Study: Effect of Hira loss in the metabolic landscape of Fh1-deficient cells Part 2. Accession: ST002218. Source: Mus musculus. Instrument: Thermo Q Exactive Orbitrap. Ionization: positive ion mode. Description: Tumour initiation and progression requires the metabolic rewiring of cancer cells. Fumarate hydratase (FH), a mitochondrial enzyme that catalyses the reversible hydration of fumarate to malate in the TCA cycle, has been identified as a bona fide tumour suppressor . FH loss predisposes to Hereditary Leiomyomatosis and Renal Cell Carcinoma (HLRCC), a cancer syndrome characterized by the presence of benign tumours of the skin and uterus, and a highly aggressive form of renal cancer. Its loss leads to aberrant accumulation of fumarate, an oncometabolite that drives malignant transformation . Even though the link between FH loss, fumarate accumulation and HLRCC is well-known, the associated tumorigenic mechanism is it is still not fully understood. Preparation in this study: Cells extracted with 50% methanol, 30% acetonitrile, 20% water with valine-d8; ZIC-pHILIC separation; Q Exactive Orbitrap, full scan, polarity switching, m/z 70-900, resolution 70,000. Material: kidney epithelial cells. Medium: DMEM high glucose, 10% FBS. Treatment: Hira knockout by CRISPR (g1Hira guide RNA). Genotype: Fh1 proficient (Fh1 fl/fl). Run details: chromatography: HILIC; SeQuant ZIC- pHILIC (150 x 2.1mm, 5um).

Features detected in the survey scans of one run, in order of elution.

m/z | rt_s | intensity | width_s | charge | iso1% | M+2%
187.107 | 699 | 1.0e5 | 9 | - | - | -
168.123 | 699 | 9.7e4 | 16 | - | - | -
442.185 | 700 | 1.1e6 | 9 | 1 | 26 | -
100.112 | 700 | 2.4e5 | 20 | - | - | -
195.003 | 700 | 2.2e5 | 12 | - | - | -
302.063 | 700 | 2.1e5 | 10 | - | - | -
172.133 | 700 | 1.7e5 | 17 | - | - | -
332.185 | 700 | 1.6e5 | 372 | - | - | -
424.186 | 700 | 1.6e5 | 16 | - | - | -
431.198 | 700 | 1.4e5 | 21 | - | - | -
164.136 | 700 | 1.3e5 | 19 | - | - | -
245.150 | 700 | 1.3e5 | 19 | - | - | -
263.087 | 700 | 9.7e4 | 6 | - | - | -
212.177 | 701 | 1.8e5 | 14 | - | - | -
129.066 | 701 | 1.7e5 | 15 | - | - | -
158.096 | 701 | 1.2e5 | 14 | - | - | -
163.053 | 701 | 1.1e5 | 10 | - | - | -
610.232 | 703 | 9.4e5 | 19 | 1 | 28 | -
81.045 | 703 | 1.7e5 | 105 | - | - | -
303.178 | 703 | 1.3e5 | 6 | - | - | -
462.146 | 703 | 1.2e5 | 10 | - | - | -
129.139 | 704 | 5.9e5 | 23 | - | - | -
112.112 | 704 | 2.5e5 | 6 | - | - | -
425.214 | 704 | 2.3e5 | 9 | - | - | -
145.133 | 704 | 2.1e5 | 14 | - | - | -
275.171 | 704 | 2.1e5 | 7 | - | - | -
255.064 | 704 | 1.9e5 | 6 | - | - | -
560.078 | 704 | 1.4e5 | 6 | - | - | -
405.199 | 704 | 1.3e5 | 7 | - | - | -
250.051 | 705 | 1.1e6 | 7 | - | - | -
330.073 | 705 | 1.0e6 | 25 | 1 | 14 | -
445.165 | 705 | 1.0e6 | 9 | 1 | 12 | -
250.093 | 705 | 5.2e5 | 16 | - | - | -
193.095 | 705 | 3.6e5 | 6 | - | - | -
216.066 | 705 | 3.2e5 | 10 | - | - | -
541.161 | 705 | 2.6e5 | 11 | - | - | -
325.043 | 705 | 2.4e5 | 10 | - | - | -
203.223 | 705 | 2.0e5 | 7 | - | - | -
767.257 | 705 | 1.3e5 | 7 | - | - | -
94.065 | 705 | 1.2e5 | 12 | - | - | -
537.166 | 705 | 1.1e5 | 14 | - | - | -
262.151 | 706 | 6.8e5 | 7 | - | - | -
244.079 | 706 | 5.7e5 | 5 | - | - | -
110.071 | 706 | 3.5e5 | 11 | - | - | -
184.140 | 706 | 3.2e5 | 9 | - | - | -
260.053 | 706 | 3.1e5 | 7 | - | - | -
275.103 | 706 | 2.8e5 | 7 | - | - | -
746.384 | 706 | 2.6e5 | 9 | - | - | -
261.121 | 706 | 2.6e5 | 7 | - | - | -
160.097 | 706 | 2.2e5 | 151 | - | - | -
232.093 | 706 | 2.0e5 | 7 | - | - | -
108.081 | 706 | 1.9e5 | 17 | - | - | -
244.066 | 706 | 1.5e5 | 7 | - | - | -
408.209 | 706 | 1.2e5 | 10 | - | - | -
177.112 | 706 | 1.2e5 | 16 | - | - | -
369.152 | 706 | 1.1e5 | 7 | - | - | -
203.053 | 708 | 1.1e6 | 6 | - | - | -
310.096 | 708 | 2.8e5 | 11 | - | - | -
289.162 | 708 | 2.2e5 | 5 | - | - | -
191.066 | 708 | 1.8e5 | 11 | - | - | -
148.060 | 709 | 1.2e6 | 12 | - | - | -
349.117 | 709 | 5.1e5 | 49 | - | - | -
157.170 | 709 | 4.9e5 | 46 | - | - | -
179.049 | 709 | 2.3e5 | 19 | - | - | -
315.059 | 709 | 2.3e5 | 5 | - | - | -
296.064 | 709 | 1.7e5 | 5 | - | - | -
101.071 | 709 | 1.6e5 | 10 | - | - | -
127.087 | 709 | 1.4e5 | 23 | - | - | -
131.053 | 709 | 1.4e5 | 11 | - | - | -
487.207 | 709 | 1.4e5 | 6 | - | - | -
284.053 | 709 | 1.2e5 | 10 | - | - | -
109.101 | 709 | 1.2e5 | 7 | - | - | -
212.104 | 710 | 5.6e5 | 50 | - | - | -
814.146 | 710 | 3.2e5 | 11 | - | - | -
111.066 | 710 | 2.2e5 | 28 | - | - | -
746.549 | 710 | 1.5e5 | 12 | - | - | -
116.107 | 710 | 1.3e5 | 17 | - | - | -
560.161 | 710 | 1.1e5 | 7 | - | - | -
184.003 | 711 | 3.7e5 | 12 | - | - | -
212.128 | 711 | 3.3e5 | 11 | - | - | -
187.071 | 711 | 2.6e5 | 7 | - | - | -
814.055 | 711 | 2.5e5 | 12 | - | - | -
746.134 | 711 | 1.9e5 | 11 | - | - | -
235.092 | 713 | 1.1e6 | 10 | 1 | 12 | -
212.031 | 713 | 2.4e5 | 6 | - | - | -
343.164 | 713 | 2.0e5 | 16 | - | - | -
606.145 | 713 | 1.9e5 | 9 | - | - | -
212.132 | 713 | 1.5e5 | 16 | - | - | -
263.049 | 713 | 1.3e5 | 12 | - | - | -
213.040 | 714 | 6.4e5 | 9 | - | - | -
519.127 | 714 | 5.5e5 | 14 | - | - | -
194.033 | 714 | 2.7e5 | 5 | - | - | -
830.864 | 714 | 2.6e5 | 6 | 2 | 73 | -
405.120 | 714 | 2.4e5 | 7 | - | - | -
394.189 | 714 | 1.6e5 | 11 | - | - | -
867.130 | 714 | 1.5e5 | 5 | - | - | -
168.065 | 714 | 1.4e5 | 10 | - | - | -
730.162 | 714 | 1.3e5 | 7 | - | - | -
300.201 | 714 | 1.2e5 | 38 | - | - | -
819.124 | 715 | 1.2e6 | 10 | 1 | 26 | 11
138.055 | 715 | 6.3e5 | 10 | - | - | -
845.149 | 715 | 5.1e5 | 7 | - | - | -
422.036 | 715 | 4.9e5 | 10 | - | - | -
215.094 | 715 | 4.4e5 | 39 | - | - | -
290.020 | 715 | 3.6e5 | 7 | - | - | -
405.009 | 715 | 3.3e5 | 10 | - | - | -
656.097 | 715 | 3.0e5 | 9 | - | - | -
144.065 | 715 | 2.4e5 | 11 | - | - | -
195.017 | 715 | 2.3e5 | 7 | - | - | -
616.045 | 715 | 1.9e5 | 7 | - | - | -
415.122 | 715 | 1.1e5 | 5 | - | - | -
234.025 | 716 | 6.8e5 | 16 | - | - | -
213.094 | 716 | 6.3e5 | 46 | - | - | -
404.187 | 716 | 1.9e5 | 143 | - | - | -
423.183 | 718 | 7.7e5 | 44 | - | - | -
216.014 | 718 | 5.4e5 | 15 | - | - | -
445.061 | 718 | 5.1e5 | 11 | - | - | -
270.148 | 718 | 4.5e5 | 46 | - | - | -
831.197 | 718 | 3.9e5 | 11 | - | - | -
212.011 | 718 | 3.3e5 | 19 | - | - | -
212.078 | 718 | 2.7e5 | 19 | - | - | -
313.176 | 718 | 2.7e5 | 382 | - | - | -
292.113 | 718 | 2.6e5 | 9 | - | - | -
746.220 | 718 | 2.4e5 | 10 | - | - | -
279.686 | 718 | 1.8e5 | 17 | - | - | -
86.096 | 718 | 1.3e5 | 44 | - | - | -
746.302 | 718 | 1.2e5 | 11 | - | - | -
104.107 | 719 | 8.8e5 | 4 | - | - | -
212.084 | 719 | 8.8e5 | 41 | - | - | -
324.059 | 719 | 3.5e5 | 9 | - | - | -
814.237 | 719 | 2.7e5 | 7 | - | - | -
175.133 | 719 | 1.0e5 | 7 | - | - | -
615.154 | 720 | 4.8e5 | 9 | 1 | 23 | -
630.071 | 720 | 4.6e5 | 17 | 1 | 19 | -
100.112 | 720 | 2.2e5 | 165 | - | - | -
688.970 | 720 | 1.8e5 | 8 | - | - | -
112.051 | 720 | 1.6e5 | 11 | - | - | -
445.113 | 720 | 1.2e5 | 9 | - | - | -
292.103 | 720 | 1.0e5 | 5 | - | - | -
348.028 | 720 | 9.9e4 | 8 | - | - | -
262.103 | 721 | 9.5e5 | 11 | 1 | 14 | -
237.996 | 721 | 1.6e5 | 13 | - | - | -
224.128 | 721 | 1.4e5 | 227 | - | - | -
168.069 | 721 | 1.3e5 | 29 | - | - | -
204.134 | 721 | 1.2e5 | 9 | - | - | -
688.894 | 721 | 1.2e5 | 21 | - | - | -
170.118 | 721 | 1.1e5 | 13 | - | - | -
383.204 | 721 | 1.0e5 | 6 | - | - | -
138.066 | 721 | 1.0e5 | 20 | - | - | -
325.154 | 721 | 9.8e4 | 14 | - | - | -
342.202 | 723 | 2.0e5 | 18 | - | - | -
212.178 | 723 | 1.9e5 | 9 | - | - | -
639.072 | 723 | 1.9e5 | 10 | - | - | -
157.097 | 723 | 1.8e5 | 46 | - | - | -
216.066 | 723 | 1.6e5 | 9 | - | - | -
232.140 | 724 | 4.8e5 | 8 | - | - | -
473.191 | 724 | 1.3e5 | 10 | - | - | -
158.165 | 724 | 1.2e5 | 5 | - | - | -
188.176 | 724 | 1.2e5 | 15 | - | - | -
163.053 | 724 | 9.8e4 | 57 | - | - | -
315.158 | 725 | 1.3e6 | 22 | 1 | 14 | -
191.111 | 725 | 2.1e5 | 18 | - | - | -
401.195 | 725 | 2.0e5 | 11 | - | - | -
139.018 | 725 | 1.6e5 | 37 | - | - | -
506.296 | 725 | 1.3e5 | 13 | - | - | -
689.278 | 725 | 1.2e5 | 9 | - | - | -
611.101 | 725 | 1.1e5 | 5 | - | - | -
330.073 | 726 | 6.1e5 | 11 | - | - | -
86.060 | 726 | 4.7e5 | 46 | - | - | -
250.051 | 726 | 4.1e5 | 11 | - | - | -
445.165 | 726 | 3.4e5 | 8 | - | - | -
382.200 | 726 | 3.1e5 | 22 | - | - | -
129.139 | 726 | 1.9e5 | 5 | - | - | -
349.054 | 726 | 1.8e5 | 9 | - | - | -
112.087 | 726 | 1.6e5 | 15 | - | - | -
472.001 | 726 | 1.5e5 | 5 | - | - | -
299.163 | 726 | 1.5e5 | 9 | - | - | -
425.214 | 726 | 1.4e5 | 10 | - | - | -
198.185 | 726 | 1.2e5 | 38 | - | - | -
320.243 | 726 | 1.1e5 | 54 | - | - | -
275.103 | 726 | 1.0e5 | 11 | - | - | -
450.018 | 728 | 6.2e5 | 18 | - | - | -
424.186 | 728 | 1.5e5 | 17 | - | - | -
689.049 | 728 | 1.3e5 | 23 | - | - | -
261.121 | 728 | 1.2e5 | 9 | - | - | -
486.281 | 728 | 1.1e5 | 8 | - | - | -
212.007 | 728 | 1.1e5 | 5 | - | - | -
122.096 | 728 | 1.1e5 | 55 | - | - | -
212.128 | 729 | 2.9e5 | 9 | - | - | -
74.060 | 729 | 1.7e5 | 356 | - | - | -
233.042 | 729 | 1.6e5 | 9 | - | - | -
824.096 | 729 | 1.5e5 | 24 | - | - | -
639.124 | 730 | 9.6e5 | 5 | 1 | 23 | -
357.055 | 730 | 2.4e5 | 6 | - | - | -
132.121 | 730 | 2.2e5 | 10 | - | - | -
830.942 | 730 | 1.8e5 | 10 | - | - | -
105.104 | 730 | 1.3e5 | 10 | - | - | -
101.107 | 730 | 1.1e5 | 30 | - | - | -
335.073 | 731 | 1.1e6 | 9 | 1 | 11 | -
814.330 | 731 | 1.8e5 | 14 | - | - | -
